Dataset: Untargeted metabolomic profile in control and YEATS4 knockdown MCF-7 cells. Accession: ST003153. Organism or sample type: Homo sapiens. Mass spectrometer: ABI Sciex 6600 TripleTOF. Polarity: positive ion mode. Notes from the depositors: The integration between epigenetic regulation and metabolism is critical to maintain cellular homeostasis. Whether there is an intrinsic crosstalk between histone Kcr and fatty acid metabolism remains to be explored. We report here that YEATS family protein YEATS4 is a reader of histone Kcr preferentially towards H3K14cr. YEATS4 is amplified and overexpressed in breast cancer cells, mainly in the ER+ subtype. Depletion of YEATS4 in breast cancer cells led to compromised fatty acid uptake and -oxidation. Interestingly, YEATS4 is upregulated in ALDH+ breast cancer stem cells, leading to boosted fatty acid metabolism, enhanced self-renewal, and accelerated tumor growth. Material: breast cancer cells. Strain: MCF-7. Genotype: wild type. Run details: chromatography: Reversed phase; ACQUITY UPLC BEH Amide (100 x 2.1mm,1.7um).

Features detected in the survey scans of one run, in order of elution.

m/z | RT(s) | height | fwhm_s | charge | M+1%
208.177 | 321 | 2.0e3 | 22 | 1 | 17
128.074 | 321 | 2.0e3 | 9 | - | -
788.880 | 321 | 1.9e3 | 4 | 2 | 82
714.811 | 321 | 1.7e3 | 3 | 2 | 64
169.139 | 321 | 1.5e3 | 16 | - | -
587.218 | 322 | 1.3e4 | 3 | 2 | 52
386.128 | 322 | 8.3e3 | 4 | 1 | 17
184.079 | 322 | 7.7e3 | 11 | 1 | 6
245.159 | 322 | 7.6e3 | 3 | 1 | 14
502.126 | 322 | 7.3e3 | 3 | 1 | 22
1135.474 | 322 | 5.8e3 | 3 | 1 | 52
92.019 | 322 | 5.5e3 | 3 | - | -
234.143 | 322 | 4.1e3 | 3 | - | -
1028.417 | 322 | 4.1e3 | 3 | 1 | 49
579.231 | 322 | 3.6e3 | 3 | 2 | 57
375.113 | 322 | 2.6e3 | 10 | 1 | 24
558.095 | 322 | 2.5e3 | 4 | - | -
438.192 | 322 | 2.4e3 | 3 | - | -
598.209 | 322 | 2.2e3 | 4 | 2 | 60
161.097 | 322 | 2.1e3 | 4 | - | -
446.153 | 322 | 2.1e3 | 5 | - | -
369.227 | 322 | 1.9e3 | 5 | - | -
200.109 | 322 | 1.5e3 | 3 | - | -
68.051 | 323 | 1.1e4 | 3 | - | -
175.125 | 323 | 5.8e3 | 4 | - | -
156.082 | 323 | 5.1e3 | 5 | - | -
481.188 | 323 | 2.8e3 | 3 | - | -
248.132 | 323 | 2.7e3 | 3 | - | -
1097.520 | 323 | 2.5e3 | 4 | 1 | 54
198.096 | 323 | 2.0e3 | 3 | - | -
213.131 | 323 | 2.0e3 | 12 | - | -
568.238 | 323 | 1.9e3 | 3 | - | -
898.539 | 323 | 1.8e3 | 4 | 1 | 47
217.057 | 323 | 1.2e4 | 3 | - | -
188.030 | 323 | 5.2e3 | 4 | - | -
128.006 | 323 | 3.8e3 | 3 | - | -
443.231 | 323 | 3.6e3 | 3 | - | -
155.086 | 323 | 2.8e3 | 3 | - | -
500.291 | 323 | 2.6e3 | 3 | 1 | 30
169.034 | 323 | 2.3e3 | 3 | - | -
143.122 | 324 | 2.8e3 | 2 | - | -
464.280 | 324 | 2.4e3 | 4 | - | -
402.175 | 325 | 1.7e3 | 5 | - | -
825.411 | 326 | 1.3e4 | 3 | 1 | 50
525.308 | 326 | 1.2e4 | 3 | 1 | 32
432.187 | 326 | 1.2e4 | 4 | 1 | 18
563.261 | 326 | 1.2e4 | 3 | 1 | 24
285.139 | 326 | 9.3e3 | 5 | 1 | 13
131.682 | 326 | 8.4e3 | 5 | - | -
694.341 | 326 | 8.3e3 | 3 | - | -
394.232 | 326 | 6.8e3 | 3 | - | -
152.027 | 326 | 4.2e3 | 5 | - | -
323.096 | 326 | 3.6e3 | 5 | - | -
339.070 | 326 | 3.5e3 | 3 | - | -
330.153 | 326 | 3.4e3 | 4 | - | -
249.164 | 326 | 2.9e3 | 4 | - | -
207.996 | 326 | 2.8e3 | 4 | - | -
601.216 | 326 | 2.3e3 | 4 | - | -
847.398 | 326 | 1.5e3 | 3 | - | -
301.114 | 326 | 1.0e4 | 4 | 1 | 20
212.041 | 326 | 7.7e3 | 3 | - | -
285.023 | 326 | 5.9e3 | 3 | - | -
416.214 | 326 | 5.7e3 | 5 | - | -
279.170 | 326 | 3.6e3 | 14 | - | -
678.365 | 326 | 3.2e3 | 4 | 1 | 33
295.113 | 326 | 3.1e3 | 6 | - | -
172.037 | 326 | 2.8e3 | 5 | - | -
269.050 | 326 | 2.8e3 | 3 | - | -
809.440 | 326 | 2.7e3 | 3 | 1 | 43
115.053 | 327 | 1.1e4 | 5 | - | -
230.053 | 327 | 4.0e3 | 3 | - | -
87.057 | 327 | 3.0e3 | 5 | - | -
178.091 | 327 | 2.7e3 | 5 | - | -
88.089 | 327 | 1.8e3 | 4 | - | -
536.187 | 328 | 1.8e3 | 23 | - | -
158.122 | 328 | 6.7e3 | 5 | - | -
502.126 | 328 | 4.3e3 | 3 | - | -
227.087 | 328 | 4.3e3 | 3 | - | -
126.095 | 328 | 3.9e3 | 2 | - | -
192.021 | 328 | 3.0e3 | 5 | - | -
140.005 | 328 | 3.0e3 | 3 | - | -
759.827 | 328 | 1.9e3 | 3 | - | -
917.402 | 328 | 1.8e3 | 2 | - | -
878.447 | 328 | 1.7e3 | 2 | - | -
136.052 | 329 | 1.6e4 | 3 | - | -
351.081 | 329 | 1.5e4 | 3 | - | -
731.355 | 329 | 1.2e4 | 3 | - | -
189.130 | 329 | 1.2e4 | 3 | - | -
299.064 | 329 | 8.4e3 | 3 | - | -
184.079 | 329 | 5.9e3 | 3 | - | -
174.013 | 329 | 5.5e3 | 3 | - | -
70.067 | 329 | 5.3e3 | 3 | - | -
720.862 | 329 | 4.0e3 | 3 | - | -
900.425 | 329 | 3.0e3 | 3 | - | -
217.113 | 329 | 1.8e3 | 3 | - | -
335.107 | 329 | 1.4e4 | 4 | - | -
84.046 | 329 | 1.1e4 | 3 | - | -
321.056 | 329 | 7.7e3 | 3 | - | -
180.009 | 329 | 6.3e3 | 3 | - | -
211.112 | 329 | 5.9e3 | 3 | - | -
171.082 | 329 | 5.8e3 | 3 | - | -
175.125 | 329 | 4.8e3 | 3 | - | -
230.195 | 329 | 4.2e3 | 3 | - | -
176.046 | 329 | 4.2e3 | 3 | - | -
156.081 | 329 | 3.8e3 | 4 | - | -
130.054 | 329 | 2.2e3 | 3 | - | -
291.987 | 331 | 1.1e4 | 3 | - | -
373.993 | 331 | 1.0e4 | 3 | - | -
223.996 | 331 | 9.1e3 | 3 | - | -
493.059 | 331 | 7.9e3 | 3 | - | -
168.952 | 331 | 7.4e3 | 3 | - | -
455.999 | 331 | 6.8e3 | 5 | - | -
410.055 | 332 | 1.3e4 | 7 | - | -
256.023 | 332 | 1.0e4 | 8 | - | -
518.004 | 332 | 4.1e3 | 7 | - | -
538.007 | 332 | 3.6e3 | 3 | - | -
463.047 | 332 | 2.9e3 | 3 | - | -
404.006 | 333 | 9.1e3 | 7 | - | -
430.119 | 333 | 8.0e3 | 5 | - | -
216.030 | 333 | 4.2e3 | 7 | - | -
627.918 | 334 | 7.7e3 | 6 | - | -
452.103 | 334 | 5.4e3 | 4 | - | -
284.983 | 334 | 5.0e3 | 7 | - | -
348.113 | 334 | 3.9e3 | 5 | - | -
451.926 | 334 | 3.9e3 | 7 | - | -
811.507 | 334 | 3.5e3 | 3 | - | -
202.976 | 334 | 3.1e3 | 7 | - | -
608.011 | 334 | 2.7e3 | 7 | - | -
391.009 | 334 | 1.5e4 | 6 | - | -
656.941 | 334 | 1.4e4 | 6 | 2 | 46
650.518 | 334 | 1.3e4 | 4 | 2 | 56
656.074 | 334 | 1.3e4 | 5 | 1 | 25
732.527 | 334 | 1.1e4 | 4 | 2 | 52
626.063 | 334 | 1.1e4 | 5 | - | -
738.081 | 334 | 9.9e3 | 5 | 1 | 25
486.011 | 334 | 9.7e3 | 7 | - | -
708.071 | 334 | 9.0e3 | 5 | 1 | 41
814.535 | 334 | 8.5e3 | 4 | 2 | 74
227.999 | 334 | 8.0e3 | 7 | - | -
820.089 | 334 | 7.6e3 | 4 | - | -
1002.510 | 334 | 7.5e3 | 4 | - | -
1037.953 | 334 | 7.0e3 | 4 | 1 | 49
902.094 | 334 | 6.8e3 | 4 | - | -
944.467 | 334 | 6.1e3 | 4 | - | -
1043.518 | 334 | 5.9e3 | 4 | - | -
594.507 | 334 | 5.2e3 | 3 | - | -
582.525 | 334 | 4.6e3 | 3 | - | -
1067.478 | 334 | 4.6e3 | 4 | - | -
717.520 | 334 | 4.6e3 | 3 | - | -
679.541 | 334 | 4.5e3 | 3 | - | -
606.489 | 334 | 4.5e3 | 4 | - | -
1090.937 | 334 | 4.3e3 | 4 | - | -
565.485 | 334 | 4.1e3 | 4 | - | -
729.502 | 334 | 3.7e3 | 4 | - | -
676.514 | 334 | 3.7e3 | 3 | - | -
669.423 | 334 | 3.5e3 | 5 | - | -
1161.468 | 334 | 3.5e3 | 4 | 2 | 144
1120.459 | 334 | 3.4e3 | 4 | - | -
700.479 | 334 | 3.2e3 | 4 | - | -
333.968 | 334 | 3.2e3 | 7 | - | -
443.998 | 334 | 2.7e3 | 7 | - | -
820.955 | 335 | 1.6e4 | 4 | 1 | 23
621.497 | 335 | 1.6e4 | 4 | - | -
961.007 | 335 | 1.6e4 | 4 | - | -
738.949 | 335 | 1.6e4 | 5 | 2 | 47
703.504 | 335 | 1.5e4 | 4 | - | -
539.490 | 335 | 1.5e4 | 5 | - | -
896.042 | 335 | 1.5e4 | 4 | - | -
1160.966 | 335 | 1.5e4 | 4 | 1 | 33
468.965 | 335 | 1.5e4 | 5 | 2 | 30
974.969 | 335 | 1.5e4 | 6 | 1 | 20
1195.046 | 335 | 1.4e4 | 4 | 1 | 38
951.004 | 335 | 1.4e4 | 4 | 1 | 30
1002.009 | 335 | 1.4e4 | 4 | 1 | 31
462.049 | 335 | 1.3e4 | 6 | - | -
943.966 | 335 | 1.3e4 | 4 | - | -
1171.082 | 335 | 1.3e4 | 4 | 1 | 44
674.481 | 335 | 1.2e4 | 5 | - | -
855.040 | 335 | 1.2e4 | 4 | 2 | 71
902.962 | 335 | 1.2e4 | 4 | 1 | 32
633.478 | 335 | 1.2e4 | 5 | 2 | 48
756.489 | 335 | 1.1e4 | 5 | 2 | 65
704.987 | 335 | 1.1e4 | 7 | - | -
785.512 | 335 | 1.1e4 | 4 | - | -
727.464 | 335 | 1.1e4 | 5 | 2 | 139
1013.994 | 335 | 1.1e4 | 4 | 2 | 88
551.473 | 335 | 1.1e4 | 5 | 2 | 37
838.496 | 335 | 1.1e4 | 4 | 2 | 58
645.461 | 335 | 1.0e4 | 5 | - | -
1043.018 | 335 | 1.0e4 | 4 | - | -
867.518 | 335 | 1.0e4 | 4 | - | -
978.051 | 335 | 1.0e4 | 4 | - | -
686.463 | 335 | 1.0e4 | 5 | 2 | 48
809.472 | 335 | 9.9e3 | 5 | - | -
920.501 | 335 | 9.6e3 | 4 | - | -
873.939 | 335 | 9.2e3 | 5 | 1 | 39
973.492 | 335 | 9.2e3 | 4 | 2 | 130
891.484 | 335 | 9.2e3 | 4 | 2 | 131
1084.016 | 335 | 9.0e3 | 4 | - | -
1066.975 | 335 | 9.0e3 | 4 | - | -
961.505 | 335 | 8.9e3 | 4 | - | -
850.476 | 335 | 8.8e3 | 5 | 2 | 54
984.971 | 335 | 8.8e3 | 4 | 2 | 62
768.471 | 335 | 8.8e3 | 5 | 2 | 51
1107.980 | 335 | 8.6e3 | 4 | - | -
510.468 | 335 | 8.5e3 | 7 | 2 | 41
1096.000 | 335 | 8.4e3 | 3 | 2 | 67
1025.970 | 335 | 8.3e3 | 5 | 2 | 76
990.028 | 335 | 8.3e3 | 4 | 2 | 79
908.523 | 335 | 8.2e3 | 4 | - | -
1189.986 | 335 | 8.1e3 | 4 | 1 | 34
896.542 | 335 | 7.8e3 | 3 | - | -
955.948 | 335 | 7.6e3 | 5 | 1 | 55
790.077 | 335 | 7.5e3 | 4 | 1 | 40
932.488 | 335 | 7.5e3 | 4 | - | -
825.006 | 335 | 7.4e3 | 4 | - | -
1148.984 | 335 | 7.4e3 | 4 | 1 | 46
821.455 | 335 | 7.2e3 | 5 | 2 | 51
1178.009 | 335 | 7.2e3 | 4 | - | -
949.527 | 335 | 7.1e3 | 4 | - | -
604.455 | 335 | 7.0e3 | 5 | 2 | 48
862.458 | 335 | 6.7e3 | 5 | - | -
1060.058 | 335 | 6.7e3 | 4 | - | -
1055.497 | 335 | 6.6e3 | 4 | 2 | 140
1166.023 | 335 | 6.5e3 | 4 | - | -
903.464 | 335 | 6.3e3 | 4 | 2 | 58
872.084 | 335 | 6.2e3 | 4 | - | -
597.532 | 335 | 6.2e3 | 4 | - | -
1137.502 | 335 | 6.1e3 | 3 | 2 | 126
937.547 | 335 | 6.0e3 | 3 | - | -
553.505 | 335 | 6.0e3 | 4 | - | -
698.445 | 335 | 5.7e3 | 5 | 2 | 70
1049.932 | 335 | 5.5e3 | 4 | - | -
439.942 | 335 | 5.4e3 | 7 | - | -
967.929 | 335 | 5.4e3 | 5 | - | -
907.012 | 335 | 5.3e3 | 4 | - | -
1084.517 | 335 | 5.2e3 | 3 | - | -
997.452 | 335 | 5.0e3 | 4 | 2 | 109
954.093 | 335 | 5.0e3 | 4 | - | -
1008.928 | 335 | 4.8e3 | 3 | - | -
926.922 | 335 | 4.8e3 | 5 | 2 | 61
802.553 | 335 | 4.7e3 | 3 | - | -
1108.479 | 335 | 4.4e3 | 4 | - | -
353.015 | 335 | 4.3e3 | 7 | - | -
1036.096 | 335 | 4.2e3 | 4 | - | -
638.535 | 335 | 4.2e3 | 3 | - | -
720.544 | 335 | 4.2e3 | 3 | - | -
647.493 | 335 | 4.1e3 | 4 | - | -
1149.484 | 335 | 3.8e3 | 4 | 2 | 88
618.471 | 335 | 3.8e3 | 5 | - | -
577.468 | 335 | 3.8e3 | 5 | - | -
874.438 | 335 | 3.7e3 | 5 | 2 | 96
1172.948 | 335 | 3.7e3 | 3 | - | -
481.447 | 335 | 3.7e3 | 6 | - | -
186.435 | 335 | 3.6e3 | 5 | - | -
1038.458 | 335 | 3.5e3 | 4 | 2 | 97
870.976 | 335 | 3.4e3 | 6 | - | -
659.475 | 335 | 3.4e3 | 4 | - | -
792.434 | 335 | 3.3e3 | 6 | 2 | 126
782.483 | 335 | 3.0e3 | 3 | - | -
848.967 | 335 | 2.8e3 | 4 | - | -
251.960 | 335 | 2.3e3 | 8 | - | -
622.976 | 336 | 1.6e4 | 6 | 1 | 17
861.960 | 336 | 1.5e4 | 5 | 1 | 22
697.944 | 336 | 1.5e4 | 6 | 1 | 27
615.938 | 336 | 1.5e4 | 6 | 1 | 20
574.934 | 336 | 1.4e4 | 6 | 2 | 39
810.952 | 336 | 1.3e4 | 7 | 1 | 27
742.997 | 336 | 1.3e4 | 6 | - | -
791.933 | 336 | 1.2e4 | 6 | 1 | 36
684.956 | 336 | 1.1e4 | 6 | - | -
892.962 | 336 | 1.0e4 | 6 | - | -
1056.975 | 336 | 8.8e3 | 5 | 1 | 28
709.926 | 336 | 8.0e3 | 6 | 2 | 43
563.455 | 336 | 8.0e3 | 6 | - | -
62.983 | 336 | 7.4e3 | 9 | - | -
766.960 | 336 | 7.0e3 | 6 | - | -
1102.921 | 336 | 6.8e3 | 4 | - | -
522.449 | 336 | 6.7e3 | 5 | 2 | 37
780.451 | 336 | 6.3e3 | 5 | 2 | 79
1020.911 | 336 | 6.3e3 | 6 | - | -
1119.961 | 336 | 5.9e3 | 4 | - | -
380.043 | 336 | 5.8e3 | 7 | - | -
1184.926 | 336 | 5.5e3 | 5 | - | -
952.988 | 336 | 5.5e3 | 6 | - | -
803.915 | 336 | 5.2e3 | 5 | - | -
616.437 | 336 | 5.0e3 | 6 | 2 | 59
1131.938 | 336 | 4.6e3 | 4 | - | -
1034.994 | 336 | 4.2e3 | 5 | - | -
1058.954 | 336 | 4.0e3 | 6 | - | -
915.445 | 336 | 3.9e3 | 5 | 2 | 136
833.436 | 336 | 3.9e3 | 5 | - | -
788.968 | 336 | 3.9e3 | 6 | - | -
1066.111 | 336 | 3.9e3 | 4 | - | -
1079.458 | 336 | 3.8e3 | 4 | 2 | 125
916.925 | 336 | 3.7e3 | 6 | - | -
555.024 | 336 | 3.7e3 | 4 | - | -
956.449 | 336 | 3.6e3 | 5 | 2 | 114
706.962 | 336 | 3.6e3 | 6 | - | -
628.417 | 336 | 3.4e3 | 7 | 2 | 82
524.483 | 336 | 3.3e3 | 5 | - | -
894.942 | 336 | 3.3e3 | 7 | - | -
301.152 | 336 | 3.2e3 | 14 | - | -
787.992 | 336 | 3.2e3 | 7 | - | -
979.907 | 336 | 2.9e3 | 5 | - | -
930.979 | 336 | 2.7e3 | 4 | - | -
869.996 | 336 | 2.5e3 | 6 | - | -
458.963 | 336 | 1.5e4 | 7 | - | -
602.947 | 336 | 1.5e4 | 7 | - | -
533.930 | 336 | 1.4e4 | 6 | 2 | 35
492.927 | 336 | 1.2e4 | 6 | - | -
376.956 | 336 | 1.1e4 | 7 | - | -
646.938 | 336 | 1.0e4 | 7 | - | -
545.912 | 336 | 8.3e3 | 6 | - | -
885.922 | 336 | 7.4e3 | 4 | - | -
976.946 | 336 | 5.8e3 | 6 | - | -
844.915 | 336 | 5.6e3 | 5 | - | -
834.917 | 336 | 5.6e3 | 6 | - | -
856.897 | 336 | 5.3e3 | 6 | - | -
812.933 | 336 | 5.3e3 | 7 | - | -
680.903 | 336 | 5.3e3 | 6 | - | -
938.905 | 336 | 4.9e3 | 6 | - | -
762.910 | 336 | 4.6e3 | 7 | - | -
790.923 | 336 | 4.2e3 | 6 | - | -
639.900 | 336 | 4.2e3 | 5 | - | -
721.906 | 336 | 4.0e3 | 6 | - | -
509.012 | 336 | 3.4e3 | 7 | - | -
557.892 | 336 | 3.4e3 | 6 | - | -
219.079 | 336 | 3.3e3 | 4 | - | -
751.430 | 336 | 3.3e3 | 5 | - | -
1061.916 | 336 | 3.3e3 | 4 | - | -
752.910 | 336 | 3.0e3 | 7 | - | -
427.004 | 336 | 2.9e3 | 3 | - | -
493.428 | 336 | 2.8e3 | 7 | - | -
504.908 | 337 | 1.5e4 | 6 | - | -
520.940 | 337 | 1.4e4 | 7 | - | -
438.933 | 337 | 1.3e4 | 8 | - | -
210.964 | 337 | 1.2e4 | 9 | - | -
422.901 | 337 | 1.1e4 | 4 | - | -
321.998 | 337 | 9.5e3 | 4 | - | -
460.941 | 337 | 7.8e3 | 3 | - | -
344.997 | 337 | 7.6e3 | 9 | - | -
774.889 | 337 | 6.7e3 | 7 | - | -
692.884 | 337 | 6.1e3 | 6 | - | -
564.933 | 337 | 5.7e3 | 7 | - | -
648.918 | 337 | 4.9e3 | 7 | - | -
542.949 | 337 | 4.8e3 | 7 | - | -
482.926 | 337 | 4.7e3 | 7 | - | -
624.958 | 337 | 4.6e3 | 7 | - | -
463.906 | 337 | 4.5e3 | 6 | - | -
626.908 | 337 | 4.4e3 | 7 | - | -
730.926 | 337 | 4.0e3 | 7 | - | -
708.918 | 337 | 3.9e3 | 7 | - | -
528.870 | 337 | 3.7e3 | 3 | - | -
378.936 | 337 | 2.8e3 | 3 | - | -
464.898 | 337 | 2.8e3 | 4 | - | -
173.035 | 338 | 1.3e4 | 3 | - | -
356.927 | 338 | 1.0e4 | 4 | - | -
318.912 | 338 | 9.7e3 | 4 | - | -
446.866 | 338 | 8.4e3 | 4 | - | -
400.919 | 338 | 8.4e3 | 4 | - | -
340.895 | 338 | 8.4e3 | 4 | - | -
262.992 | 338 | 6.1e3 | 11 | - | -
402.899 | 338 | 5.6e3 | 3 | - | -
84.965 | 338 | 5.0e3 | 10 | - | -
296.929 | 338 | 3.9e3 | 4 | - | -
484.904 | 338 | 3.6e3 | 3 | - | -
486.885 | 338 | 3.3e3 | 3 | - | -
570.870 | 338 | 3.1e3 | 2 | - | -
380.889 | 338 | 3.1e3 | 3 | - | -
327.065 | 338 | 2.0e3 | 3 | - | -
345.961 | 338 | 1.5e3 | 4 | - | -
389.989 | 338 | 1.2e4 | 3 | - | -
168.952 | 338 | 1.0e4 | 5 | - | -
471.995 | 338 | 8.8e3 | 2 | - | -
495.958 | 338 | 7.5e3 | 2 | - | -
429.983 | 338 | 7.0e3 | 3 | - | -
343.059 | 338 | 6.9e3 | 2 | - | -
577.964 | 338 | 5.1e3 | 2 | - | -
453.946 | 338 | 4.4e3 | 3 | - | -
202.013 | 338 | 4.2e3 | 2 | - | -
535.951 | 338 | 3.8e3 | 2 | - | -
511.989 | 338 | 3.8e3 | 2 | - | -
291.986 | 338 | 3.7e3 | 7 | - | -
223.996 | 338 | 3.6e3 | 4 | - | -
519.917 | 338 | 3.0e3 | 3 | - | -
151.053 | 338 | 2.8e3 | 3 | - | -
252.937 | 338 | 2.5e3 | 5 | - | -
473.976 | 338 | 2.4e3 | 3 | - | -
683.935 | 338 | 2.4e3 | 2 | - | -
387.088 | 338 | 2.0e3 | 8 | - | -
625.891 | 338 | 1.8e3 | 3 | - | -
186.018 | 338 | 1.8e3 | 4 | - | -
531.035 | 338 | 1.7e3 | 3 | - | -
331.945 | 339 | 1.5e4 | 4 | - | -
347.977 | 339 | 1.1e4 | 4 | - | -
257.020 | 339 | 9.4e3 | 2 | - | -
322.995 | 339 | 7.7e3 | 3 | - | -
413.951 | 339 | 7.6e3 | 3 | - | -
405.001 | 339 | 6.5e3 | 2 | - | -
